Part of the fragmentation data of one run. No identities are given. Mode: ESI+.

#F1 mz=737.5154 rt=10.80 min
m_z = [243.1877,316.2784,488.4062,503.9688,567.5809,592.8851,599.4847,649.5469,671.5441,734.1424,734.6904,734.9759,735.5723,737.5183];
I = [6.8,8.3,5.9,5.1,5.3,6.2,5.3,5.7,5.9,7.0,5.3,6.4,17.8,100.0];

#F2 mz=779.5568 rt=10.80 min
m_z = [166.0603,339.2883,340.2754,497.2794,648.4564,653.9222,691.5552,745.4514,776.7770,776.9606,777.2336,777.5144,777.5561,779.5620];
I = [27.1,26.2,22.9,22.9,27.9,29.5,26.2,22.1,27.9,33.6,30.3,78.7,24.6,100.0];

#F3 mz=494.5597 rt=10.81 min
m_z = [242.2442,289.1558,320.2473,365.1132,392.3900,413.2559,425.2247,430.3272,433.2016,447.2855,455.3024,460.1440,492.4496,494.5615];
I = [10.2,8.3,10.9,7.9,8.6,11.3,9.0,8.6,10.9,14.7,9.0,9.4,10.9,100.0];

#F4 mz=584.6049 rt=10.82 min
m_z = [91.9969,310.2870,344.3444,433.2945,463.2122,517.9749,539.3142,580.3944,580.5742,581.2548,581.5796,582.3761,582.5859,584.6008];
I = [11.2,10.1,9.4,9.7,11.2,8.3,9.4,8.7,9.7,9.0,30.7,18.4,100.0,40.8];

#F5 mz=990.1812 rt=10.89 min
m_z = [407.0719,452.8166,698.4406,707.2625,737.5186,796.9777,864.0740,894.6207,955.1378,965.3505,969.9510,981.6001,988.6719,990.1941];
I = [10.4,18.3,13.5,11.1,12.8,11.8,10.7,13.8,12.1,11.8,11.1,13.8,18.0,100.0];

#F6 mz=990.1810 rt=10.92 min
m_z = [260.9268,347.2011,835.2733,900.5604,914.8108,938.7581,956.8920,957.9966,958.4110,967.2726,981.0409,986.8998,987.2274,990.1831];
I = [7.0,7.0,7.0,7.8,7.3,9.3,10.6,9.8,7.3,7.5,8.5,11.3,8.3,100.0];

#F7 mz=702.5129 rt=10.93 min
m_z = [317.2086,356.2993,366.3078,574.8788,616.1592,667.7778,670.4572,691.5168,694.7559,699.2027,699.5762,699.9576,700.6027,702.5058];
I = [21.5,23.8,26.9,18.5,24.6,19.2,20.0,18.5,20.0,23.8,39.2,31.6,34.6,100.0];

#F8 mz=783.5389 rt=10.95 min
m_z = [561.0239,663.4276,682.6108,710.3173,741.7434,764.5081,779.6184,779.7297,780.5723,780.6191,781.2500,781.6483,781.8969,783.5472];
I = [29.2,27.0,30.7,43.1,26.3,31.4,28.5,36.5,32.8,50.3,36.5,61.3,27.0,100.0];

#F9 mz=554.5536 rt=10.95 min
m_z = [263.9941,265.2177,279.1837,284.2983,317.2086,337.1422,375.2314,406.3005,550.6323,551.3379,551.5199,551.6312,552.4276,552.5466];
I = [25.5,23.6,25.5,20.8,28.3,50.9,20.8,20.8,33.9,33.0,58.5,28.3,29.2,100.0];

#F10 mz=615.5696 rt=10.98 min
m_z = [236.9691,293.0277,293.9997,334.2463,337.1546,343.9659,441.2988,532.3493,598.3770,611.5424,612.6282,612.8939,613.6096,615.5775];
I = [13.6,19.2,11.6,13.1,11.6,13.6,13.1,18.7,13.1,14.1,29.3,29.8,27.8,100.0];

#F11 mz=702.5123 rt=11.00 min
m_z = [306.2354,358.2031,365.2026,374.0223,417.2676,489.3083,537.4357,667.4464,667.7858,698.6566,699.5740,699.9639,700.5724,702.5139];
I = [17.6,20.9,16.5,15.9,18.1,19.2,19.8,21.4,29.1,30.8,100.0,21.4,51.7,76.4];

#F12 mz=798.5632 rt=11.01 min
m_z = [150.1226,235.0945,243.0784,558.7614,623.3323,688.5361,715.7133,734.6302,788.1481,795.0475,795.2330,795.6671,796.5456,796.5739];
I = [40.9,47.0,42.4,48.5,42.4,47.0,51.5,47.0,45.4,45.4,42.4,100.0,78.8,50.0];

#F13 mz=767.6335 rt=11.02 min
m_z = [206.1727,325.2980,472.2423,611.8785,661.5759,701.0712,702.6249,715.9349,717.6929,737.8648,764.2357,764.9219,765.6244,767.6318];
I = [3.7,3.9,4.0,4.7,6.4,4.9,4.0,7.9,4.1,4.1,5.3,5.5,10.0,100.0];

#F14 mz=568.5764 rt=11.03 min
m_z = [206.1819,236.9811,282.2846,328.3289,337.1429,363.3612,376.0469,460.8416,497.4215,501.0251,543.1553,565.5438,566.5583,568.5779];
I = [11.9,10.0,30.5,12.6,10.0,9.7,10.4,10.0,13.0,12.3,10.0,16.7,36.8,100.0];

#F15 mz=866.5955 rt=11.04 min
m_z = [427.1461,694.3191,765.7953,783.9302,822.2620,838.7959,849.5568,857.2292,862.3883,862.6213,864.3856,864.4590,864.6776,866.5933];
I = [14.4,12.2,13.7,12.2,17.0,12.2,13.0,12.2,15.9,24.1,17.0,12.2,11.9,100.0];

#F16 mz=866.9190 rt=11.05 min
m_z = [215.0911,520.3278,750.4374,806.7434,840.1996,840.9943,847.2544,847.6329,849.7798,863.6484,864.0364,864.9283,865.3111,866.9230];
I = [22.7,22.7,21.4,22.7,21.4,21.4,24.7,27.9,22.7,39.6,26.6,23.4,24.7,100.0];

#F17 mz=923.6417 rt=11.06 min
m_z = [150.1226,598.1276,636.3870,826.5266,830.6002,851.3787,859.5451,875.0562,905.6046,913.6158,919.6686,919.9490,921.6459,923.6334];
I = [11.8,11.5,11.2,18.6,11.8,12.2,12.2,11.8,12.8,13.9,30.1,12.5,16.6,100.0];

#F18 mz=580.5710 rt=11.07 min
m_z = [204.9845,245.0802,328.2942,353.2375,471.2592,506.5336,521.3316,545.8030,576.5497,577.3409,577.4879,578.5633,578.6650,580.5753];
I = [11.8,11.3,9.8,9.8,13.2,13.2,9.8,12.3,10.3,11.3,17.7,25.0,16.7,100.0];

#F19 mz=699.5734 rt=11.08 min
m_z = [283.2781,330.8634,546.3839,656.0104,667.4399,672.1749,677.7063,692.5565,695.6971,696.4708,696.9359,697.5803,697.6087,699.5699];
I = [6.3,7.0,6.3,6.3,7.0,8.8,6.3,6.1,8.3,7.7,7.9,14.2,9.8,100.0];

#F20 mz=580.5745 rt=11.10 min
m_z = [231.0944,308.2914,337.1279,436.3651,468.2472,473.5592,475.2948,516.4525,552.1957,576.5423,577.3834,577.5099,578.5671,580.5787];
I = [8.7,10.0,13.1,8.4,9.0,11.8,7.2,7.8,10.9,12.8,9.7,18.1,22.1,100.0];

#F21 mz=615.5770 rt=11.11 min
m_z = [227.9844,229.0734,316.2896,337.1429,441.2927,503.4823,596.6386,598.6201,606.7644,612.0677,612.6395,612.8631,613.5525,615.5744];
I = [5.5,5.3,4.8,8.1,5.3,5.3,10.6,11.0,9.0,8.6,13.4,6.8,12.8,100.0];

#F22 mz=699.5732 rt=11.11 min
m_z = [189.0515,296.3325,350.8215,526.4530,528.3855,668.4449,677.1090,686.8143,695.7055,695.9662,696.1202,696.6060,697.5825,699.5711];
I = [7.5,6.5,6.0,8.8,6.2,6.9,6.7,7.5,6.9,7.1,8.8,10.0,13.1,100.0];

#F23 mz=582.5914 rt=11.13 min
m_z = [252.0247,257.1716,275.2354,310.2533,373.9853,511.3657,527.3017,577.0053,579.3538,579.5379,579.9030,580.3837,580.5676,582.5925];
I = [13.7,10.4,11.4,10.4,20.4,10.9,17.5,13.3,18.0,10.4,25.1,10.9,82.5,100.0];

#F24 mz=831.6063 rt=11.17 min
m_z = [367.2356,403.2352,551.9710,721.7631,797.7473,812.7840,815.9675,819.5040,827.5818,828.5360,828.6954,829.2668,829.6614,831.5986];
I = [28.7,27.9,27.1,31.2,30.3,30.3,29.5,29.5,27.9,28.7,27.9,32.0,42.6,100.0];

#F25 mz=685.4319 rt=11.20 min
m_z = [150.1225,439.7272,469.8073,475.3921,612.5626,615.4908,642.5448,666.6240,667.4564,681.2124,681.5850,682.6127,683.5935,685.4335];
I = [7.0,9.1,8.8,7.6,9.7,8.5,7.6,7.6,14.6,12.1,7.9,13.0,13.9,100.0];

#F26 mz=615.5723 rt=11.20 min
m_z = [217.1059,336.1720,343.9895,401.1866,418.1428,511.3801,544.3890,558.4298,597.5820,612.6116,612.8806,613.3658,613.5959,615.5721];
I = [14.9,9.3,10.0,9.3,10.0,11.5,9.7,10.0,10.4,22.3,18.2,13.8,28.2,100.0];

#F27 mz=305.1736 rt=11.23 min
m_z = [212.2350,233.1242,250.0551,261.2358,265.1554,278.1408,305.1733];
I = [17.7,7.6,4.7,6.2,7.6,10.1,100.0];

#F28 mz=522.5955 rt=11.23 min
m_z = [270.3113,298.3441,310.2308,346.2633,354.9769,456.2822,473.2818,475.3226,502.3958,503.2248,518.3696,519.7970,520.4769,522.5947];
I = [8.8,4.8,5.4,4.6,4.1,5.0,3.9,5.4,5.7,3.9,7.5,5.4,12.0,100.0];

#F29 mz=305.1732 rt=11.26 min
m_z = [193.0961,212.2348,213.0112,223.1209,234.2253,257.1306,278.9068,289.1696,303.1530,303.2307,305.1715];
I = [14.0,15.8,9.4,8.8,9.9,6.4,15.2,19.3,18.1,12.3,100.0];

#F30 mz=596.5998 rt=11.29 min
m_z = [249.0179,283.2888,288.1918,305.1765,306.1684,441.2926,505.7735,557.3909,573.3666,580.6708,582.5925,593.5951,594.5933,596.6086];
I = [19.6,19.6,33.9,22.3,28.6,16.1,19.6,16.1,33.0,19.6,20.5,42.0,100.0,76.8];

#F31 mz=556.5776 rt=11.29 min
m_z = [217.0965,271.2864,287.1862,314.2748,343.9777,445.1040,464.2691,486.1406,538.5362,540.5880,553.3566,553.5424,554.5563,556.5747];
I = [11.8,9.1,7.7,9.4,10.1,12.5,8.4,8.4,8.4,8.1,11.8,11.8,35.7,100.0];

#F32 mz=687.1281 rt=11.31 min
m_z = [339.0417,459.2692,577.5106,588.6396,617.3306,643.4338,646.0074,669.2856,677.7892,683.6103,684.5833,684.9277,685.4321,687.1364];
I = [5.3,5.8,5.3,6.2,5.1,5.3,7.6,9.8,5.1,8.9,6.4,12.7,32.1,100.0];

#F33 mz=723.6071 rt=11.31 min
m_z = [302.7869,305.1497,399.8119,512.5917,614.6094,654.5417,681.0626,685.4227,686.4244,688.4691,720.5385,720.6648,721.6167,723.6102];
I = [5.4,5.0,4.9,5.0,4.7,4.3,5.7,20.0,5.7,5.2,11.3,4.7,20.9,100.0];

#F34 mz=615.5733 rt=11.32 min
m_z = [150.1225,217.1059,337.1545,358.2968,441.2885,498.2891,549.4578,571.3760,594.5877,596.5383,612.6235,613.5249,613.6475,615.5677];
I = [20.1,12.9,10.3,15.5,21.1,19.1,10.8,13.9,10.8,10.8,17.0,11.9,17.5,100.0];

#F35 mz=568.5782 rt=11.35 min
m_z = [283.2781,297.2990,309.3108,349.2471,356.6965,368.8009,459.0096,478.8035,482.1010,564.6135,565.2747,565.5368,566.5750,568.5701];
I = [8.7,10.2,10.6,7.6,10.9,11.3,7.9,10.2,9.4,8.3,9.1,11.7,28.7,100.0];

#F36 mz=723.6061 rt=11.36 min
m_z = [332.3492,546.8310,651.4629,675.5009,685.2280,685.4276,686.4219,687.4648,703.2163,720.1198,720.8556,720.9754,721.5937,723.6033];
I = [2.1,2.4,2.5,2.9,2.4,15.5,3.9,2.6,2.6,2.3,3.2,2.7,14.4,100.0];

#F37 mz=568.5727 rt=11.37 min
m_z = [293.0931,298.3331,305.1765,327.3414,352.1600,415.2799,441.3060,461.3070,485.3538,544.8651,560.9937,565.4830,566.5591,568.5736];
I = [7.7,7.4,9.1,6.6,8.3,6.6,6.8,7.7,6.8,6.8,8.3,7.7,25.9,100.0];

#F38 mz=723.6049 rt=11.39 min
m_z = [300.2962,386.1516,473.7256,515.4099,557.0146,637.5438,685.4351,686.4431,687.1483,702.4727,720.7085,721.5895,721.8127,723.6089];
I = [1.6,1.9,2.3,2.4,1.6,2.0,9.1,5.3,2.0,1.8,2.2,8.8,1.9,100.0];

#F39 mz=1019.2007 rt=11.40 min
m_z = [265.9553,431.2268,452.8436,604.9442,620.4072,642.7710,866.5865,885.0746,896.6619,961.9664,1013.7823,1015.9493,1017.0118,1019.2090];
I = [15.2,8.0,8.0,8.3,10.3,10.6,9.2,9.5,10.3,8.0,9.2,8.0,8.0,100.0];

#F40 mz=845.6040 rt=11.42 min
m_z = [279.0914,430.0627,730.5199,746.1649,752.2195,771.7693,807.8300,813.1838,836.5448,841.5992,841.8946,842.6206,843.6490,845.6122];
I = [13.6,10.2,12.4,11.4,10.2,14.1,11.9,11.9,13.4,16.1,12.9,20.3,30.0,100.0];

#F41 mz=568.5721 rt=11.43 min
m_z = [156.0299,236.9749,258.1231,271.1787,281.2539,310.3094,337.1545,352.9739,439.0056,501.3817,553.6046,565.5611,566.5726,568.5683];
I = [7.3,8.8,7.7,9.9,8.4,23.0,8.4,8.0,10.2,6.6,10.6,9.1,47.8,100.0];

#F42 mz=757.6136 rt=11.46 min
m_z = [231.0943,393.4261,444.1227,471.3746,671.4643,686.4968,717.6415,745.2946,753.5281,753.7244,754.5519,755.0721,755.6293,757.6121];
I = [11.6,11.3,9.9,10.2,9.2,14.1,10.9,15.1,16.9,12.0,18.3,9.5,23.6,100.0];

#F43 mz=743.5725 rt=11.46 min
m_z = [316.9702,337.1373,487.3219,488.3638,559.3943,593.3352,636.3707,657.4109,739.6106,739.7465,740.1348,740.7104,741.5739,743.5680];
I = [12.8,11.9,13.3,14.2,12.4,14.6,14.2,13.7,11.9,14.6,15.9,19.9,35.4,100.0];

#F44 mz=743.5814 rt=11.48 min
m_z = [443.1828,457.3994,520.4731,601.4371,639.5749,684.6107,688.1513,728.0103,732.0234,739.6666,739.9960,740.6459,741.6039,743.5813];
I = [13.1,13.5,11.4,12.2,13.1,11.8,14.7,16.3,19.6,17.1,11.8,20.0,45.7,100.0];

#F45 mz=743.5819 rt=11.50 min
m_z = [151.1318,412.0127,574.3897,579.7034,635.5598,686.7974,687.8169,731.5923,740.4897,740.6978,740.9675,741.4564,741.6232,743.5710];
I = [10.1,12.6,11.9,11.5,13.7,20.5,13.0,13.3,13.3,15.1,10.4,11.2,37.1,100.0];

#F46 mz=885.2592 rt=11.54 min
m_z = [744.5116,790.0102,821.0192,841.5303,855.7365,881.2070,881.2717,881.4929,881.5491,881.9670,882.2353,882.6272,883.6923,885.2602];
I = [41.7,40.7,38.5,38.5,48.3,49.4,41.7,43.9,41.7,65.9,45.0,40.7,38.5,100.0];

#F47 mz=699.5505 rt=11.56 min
m_z = [278.2471,431.4121,449.4856,483.2775,582.3616,590.5125,635.5187,637.5613,680.6770,696.2687,696.6085,697.5720,698.0192,699.5497];
I = [16.1,12.8,20.0,12.8,16.1,18.9,16.7,13.9,12.8,15.6,28.9,53.9,13.3,100.0];

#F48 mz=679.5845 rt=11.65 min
m_z = [313.1682,315.1569,322.9566,422.1411,437.7910,577.0051,600.5620,637.5773,675.4511,676.4669,676.6870,677.4319,677.5927,679.5860];
I = [8.6,9.7,8.6,11.4,11.1,9.3,8.6,9.0,13.8,14.2,19.4,24.6,63.7,100.0];

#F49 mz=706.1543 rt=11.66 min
m_z = [220.0842,405.2731,516.3365,554.8652,561.3711,592.4814,603.0015,687.1148,687.5551,692.6905,697.3625,703.5417,704.5475,706.1537];
I = [18.5,23.8,20.2,22.6,26.8,21.4,19.0,20.2,19.0,23.2,27.4,82.7,47.0,100.0];

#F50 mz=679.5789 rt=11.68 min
m_z = [150.1303,217.1058,287.1862,385.1251,411.3508,463.0337,512.4473,641.0589,642.2215,675.5829,676.6646,677.6091,677.9385,679.5828];
I = [5.4,6.5,5.4,10.6,5.4,6.5,6.1,7.2,8.3,6.5,9.3,26.0,7.7,100.0];

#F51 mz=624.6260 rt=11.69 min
m_z = [331.9309,340.3622,341.3462,353.1656,413.9688,414.2672,477.9807,605.4930,620.5300,621.6092,622.0219,622.6179,622.8275,624.6337];
I = [24.0,35.6,20.5,16.4,16.4,16.4,24.7,19.2,18.5,21.2,65.8,27.4,24.0,100.0];

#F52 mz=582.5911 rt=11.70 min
m_z = [166.1342,236.9846,281.2966,288.2783,299.3027,303.1308,371.0201,446.9887,517.2205,548.6109,578.5148,579.4973,580.5702,582.5858];
I = [10.1,10.5,11.0,10.1,10.1,9.7,15.2,10.5,10.5,9.3,9.7,50.6,66.7,100.0];

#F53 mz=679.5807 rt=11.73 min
m_z = [247.1403,375.2931,452.3824,455.2750,495.3052,525.8387,631.4113,655.4552,675.9752,676.6541,676.9219,677.4609,677.6035,679.5789];
I = [2.6,2.7,3.0,2.9,3.7,2.9,3.0,2.5,2.5,5.0,3.2,7.2,6.6,100.0];

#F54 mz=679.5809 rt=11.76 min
m_z = [261.2563,266.2880,291.1863,500.9821,594.6166,648.0504,658.1181,664.5986,676.1650,676.6784,677.4092,677.5883,677.9136,679.5808];
I = [1.8,1.8,1.6,1.8,1.8,1.7,3.1,1.7,1.7,1.8,3.7,7.8,1.8,100.0];

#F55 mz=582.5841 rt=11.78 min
m_z = [245.0801,259.1278,260.0110,301.1252,305.1764,310.9835,462.9514,532.6433,541.4968,563.5935,578.5732,579.0380,580.5792,582.5898];
I = [16.8,17.4,14.8,16.8,24.5,21.3,19.4,20.6,17.4,23.2,23.9,16.1,50.3,100.0];

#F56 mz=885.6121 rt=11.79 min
m_z = [449.9587,555.4510,603.3906,701.4592,785.0548,806.4173,866.8304,869.2156,873.9205,881.7786,882.0752,882.5638,882.7288,883.6978];
I = [48.0,42.8,41.5,40.3,40.3,50.6,55.8,40.3,44.1,67.5,46.7,51.9,71.4,100.0];

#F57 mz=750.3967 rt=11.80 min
m_z = [643.7733,656.1929,663.3781,693.3386,695.3421,709.3746,710.3969,711.3787,712.3729,724.1625,746.5054,747.6584,747.9943,748.5914];
I = [23.8,23.1,28.1,26.9,26.9,100.0,35.0,75.0,38.1,24.4,26.9,23.1,24.4,34.4];

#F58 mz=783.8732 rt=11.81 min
m_z = [383.1260,453.3456,465.8224,554.3248,591.5353,640.9620,643.4013,657.6276,736.5318,744.7898,780.0794,780.2397,781.6437,783.8699];
I = [15.7,17.3,15.2,19.8,15.2,16.2,15.7,16.2,15.7,17.8,19.8,15.2,34.0,100.0];

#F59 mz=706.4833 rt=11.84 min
m_z = [419.4603,439.2059,588.4849,598.4860,599.5584,637.5451,669.9453,684.4271,703.1942,703.3218,703.5532,704.5534,704.6879,706.4830];
I = [4.4,4.1,3.6,4.5,7.3,4.1,5.7,4.4,5.0,7.3,7.0,11.7,6.1,100.0];

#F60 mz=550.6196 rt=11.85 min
m_z = [236.9895,259.1175,270.2766,291.9810,298.3440,337.1427,441.2925,442.2807,460.3353,463.3492,490.2956,547.3360,548.5938,550.6265];
I = [15.7,12.0,15.2,12.4,24.0,18.9,24.4,16.6,11.1,11.1,17.1,28.6,17.1,100.0];

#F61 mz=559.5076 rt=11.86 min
m_z = [217.1152,300.0090,347.2074,384.0624,455.3022,474.3640,496.3698,498.3886,519.2667,555.3157,555.5634,556.5743,557.5849,559.5096];
I = [15.5,12.4,10.4,12.7,15.9,11.6,10.0,10.0,11.6,10.8,10.8,80.5,25.5,100.0];

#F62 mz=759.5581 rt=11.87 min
m_z = [331.1300,341.2048,351.1319,423.1895,516.2496,517.3040,535.3191,536.3094,647.4406,755.6079,756.5870,757.6033,757.9650,759.5654];
I = [10.7,9.4,9.7,9.7,13.3,15.2,16.5,9.1,23.3,10.4,21.7,41.7,10.4,100.0];

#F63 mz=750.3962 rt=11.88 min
m_z = [457.3145,541.3144,692.1201,693.3522,709.3774,710.3844,711.3779,712.3886,725.8185,746.7463,747.0009,747.2797,748.1079,748.6016];
I = [14.8,14.8,19.1,14.8,100.0,44.5,79.4,18.7,18.2,14.8,16.7,19.1,15.8,24.9];

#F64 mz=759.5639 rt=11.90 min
m_z = [404.2342,471.3374,535.3279,647.4379,648.4578,692.2208,706.4619,744.4593,755.6847,755.7059,756.6019,757.5193,757.6577,759.5726];
I = [6.5,7.6,12.5,23.0,11.2,7.6,5.6,6.7,6.2,6.7,11.1,12.3,17.4,100.0];

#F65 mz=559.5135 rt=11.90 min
m_z = [150.1303,189.1391,217.0495,281.2966,305.1653,375.2560,385.1876,392.2005,455.2750,474.3453,556.5701,557.4362,557.5646,559.5098];
I = [11.3,12.7,12.7,17.5,19.3,11.8,11.3,10.9,10.9,12.3,67.9,27.8,20.8,100.0];

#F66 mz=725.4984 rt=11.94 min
m_z = [290.2190,388.3343,657.6929,685.4347,686.4381,687.4387,706.8383,707.1434,722.0056,722.4688,722.6279,723.5222,723.6512,723.9964];
I = [6.6,6.6,7.8,100.0,45.5,16.1,6.6,7.3,8.3,8.8,7.1,10.9,12.3,8.1];

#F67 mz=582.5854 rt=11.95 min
m_z = [260.1344,274.0732,295.0608,297.2989,332.3026,455.1798,542.9768,567.3680,567.5595,579.3951,579.5516,580.3327,580.5752,582.5896];
I = [14.6,10.8,14.1,12.2,11.3,12.7,14.1,10.8,11.7,12.7,11.7,11.3,33.3,100.0];

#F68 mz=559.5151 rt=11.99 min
m_z = [139.0554,217.1152,259.0970,285.2018,393.1352,443.3438,451.2578,494.8371,520.8367,540.5256,556.5728,557.4268,557.5634,559.5121];
I = [7.8,9.5,7.0,10.8,7.0,6.5,6.5,6.5,10.8,10.8,30.8,7.3,15.4,100.0];

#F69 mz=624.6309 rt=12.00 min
m_z = [217.1012,248.9776,310.1297,340.3624,356.2871,386.0388,413.9612,431.2532,522.8026,540.0048,620.3976,622.0211,622.6104,624.6265];
I = [23.0,24.5,19.4,25.2,20.1,20.1,23.0,25.2,25.9,24.5,23.0,100.0,29.5,74.1];

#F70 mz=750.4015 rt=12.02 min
m_z = [230.1359,238.9415,373.9605,517.8441,573.0917,682.9103,693.3532,695.3387,709.3757,710.3843,711.3762,712.3832,747.5062,748.7855];
I = [6.8,6.2,5.8,8.2,6.2,6.8,14.1,6.2,100.0,70.7,53.2,16.1,7.8,7.2];

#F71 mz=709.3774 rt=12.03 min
m_z = [150.1264,279.1075,308.8961,313.8793,565.2745,613.4886,639.2685,706.1473,706.4868,706.6437,706.8116,707.1500,707.4452,707.8243];
I = [8.0,8.3,11.1,9.2,8.3,13.8,12.6,90.1,75.7,10.8,100.0,28.9,21.2,32.0];

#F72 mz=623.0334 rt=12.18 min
m_z = [311.9398,393.9689,395.9674,413.9890,455.9815,475.9951,476.9778,477.9774,479.9618,507.2367,540.0035,540.9950,558.0124,623.0339];
I = [15.6,19.0,13.1,18.2,17.6,14.5,16.5,12.5,13.1,13.1,54.5,23.6,29.5,100.0];

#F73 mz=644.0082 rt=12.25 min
m_z = [466.4142,500.7395,501.4209,502.7529,507.2483,514.7660,539.9507,542.1007,550.7734,559.7712,563.8392,567.0901,574.3590,644.0025];
I = [24.7,23.6,25.3,24.7,24.1,30.5,25.3,25.3,25.3,36.2,24.7,24.7,25.3,100.0];

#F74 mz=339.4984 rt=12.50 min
m_z = [198.9868,240.9475,258.9100,259.9045,260.9047,272.9495,276.9113,277.9038,278.9091,288.8955,294.9182,295.9121,296.9189,313.9322];
I = [27.7,39.9,28.6,42.8,35.3,23.1,65.1,35.7,26.0,32.3,100.0,40.7,33.2,24.0];

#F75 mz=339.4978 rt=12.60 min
m_z = [220.8792,240.9382,242.9491,256.8995,258.9057,261.9315,276.9083,277.9105,278.9161,294.9203,295.9192,296.9219,298.8985,313.9358];
I = [21.3,48.3,22.2,22.2,84.1,36.7,100.0,58.0,39.6,67.1,61.8,78.3,30.4,33.3];

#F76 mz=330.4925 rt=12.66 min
m_z = [223.8909,227.8838,237.8803,239.8719,245.8849,245.9691,254.8739,263.9030,267.8610,273.8832,286.9241,293.8138,294.8637,297.8951];
I = [13.3,33.8,37.3,13.3,42.2,12.0,12.3,100.0,13.3,13.0,13.0,14.6,13.0,22.4];

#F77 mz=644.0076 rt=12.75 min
m_z = [412.8091,446.4362,446.8635,460.1027,487.0262,497.2648,506.8059,535.8110,549.7115,557.3003,560.2689,568.6977,605.7281,644.0069];
I = [10.3,11.5,16.6,11.2,12.4,12.4,11.2,10.3,10.6,13.6,10.9,10.6,12.4,100.0];

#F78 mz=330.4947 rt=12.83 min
m_z = [193.9384,209.8712,227.8858,237.8799,238.8687,245.8967,247.8930,250.9070,254.8801,263.9061,264.9060,287.9094,299.8985,307.3741];
I = [11.9,23.8,51.2,52.9,12.9,38.4,23.8,14.6,16.0,100.0,18.4,12.6,18.0,12.4];

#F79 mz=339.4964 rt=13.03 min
m_z = [212.8529,231.8701,250.8920,256.9568,258.9038,259.9062,276.9106,277.9051,278.9102,294.2072,294.9184,295.9183,298.8858,312.9286];
I = [17.0,18.9,18.4,17.9,100.0,22.2,94.8,63.7,36.8,18.9,71.2,66.5,29.7,21.2];

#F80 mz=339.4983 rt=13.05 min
m_z = [222.9848,258.9451,267.9132,270.9057,274.3370,276.9048,277.9054,278.9104,294.9117,295.9201,296.9136,313.9357,314.9304,317.9355];
I = [32.7,61.5,24.4,23.7,24.4,82.0,64.7,60.9,100.0,48.7,81.4,24.4,28.9,27.6];

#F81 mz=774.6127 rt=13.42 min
m_z = [180.1481,184.0735,194.9995,196.0035,360.2205,373.0856,577.5504,592.8846,601.5248,615.4943,696.7731,770.5120,771.5173,771.6756];
I = [28.0,100.0,31.2,20.4,18.5,20.4,29.9,21.0,27.4,19.1,19.1,20.4,45.2,21.7];

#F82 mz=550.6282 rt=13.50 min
m_z = [155.0598,254.0831,296.3213,298.3611,299.3541,368.1155,420.8060,501.7812,508.5295,547.3179,547.8474,548.6075,548.8490,550.6287];
I = [4.1,4.4,4.3,3.8,3.5,3.5,7.1,3.5,4.7,7.5,5.9,5.2,4.9,100.0];

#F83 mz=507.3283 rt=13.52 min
m_z = [189.1214,235.1334,262.1741,262.9901,284.2766,368.0666,370.1363,371.1596,371.8062,399.2255,424.8170,487.2794,505.3455,507.3235];
I = [17.2,18.5,20.4,17.2,15.3,17.8,18.5,17.8,18.5,17.8,17.2,17.2,23.6,100.0];

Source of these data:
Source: Cyanobacteria
Mass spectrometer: microTOF LC
Preparation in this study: Crude extracts and 75% and 100% MeOH fractions after C8 chromatography; analysed by LC-MS on a microTOF LC instrument.
Setting: freshwater
Method: microTOF LC
Material: culture extract
Study: Freshwater Cyanobacteria Crudes and Fractions University of Hawaii at Manoa
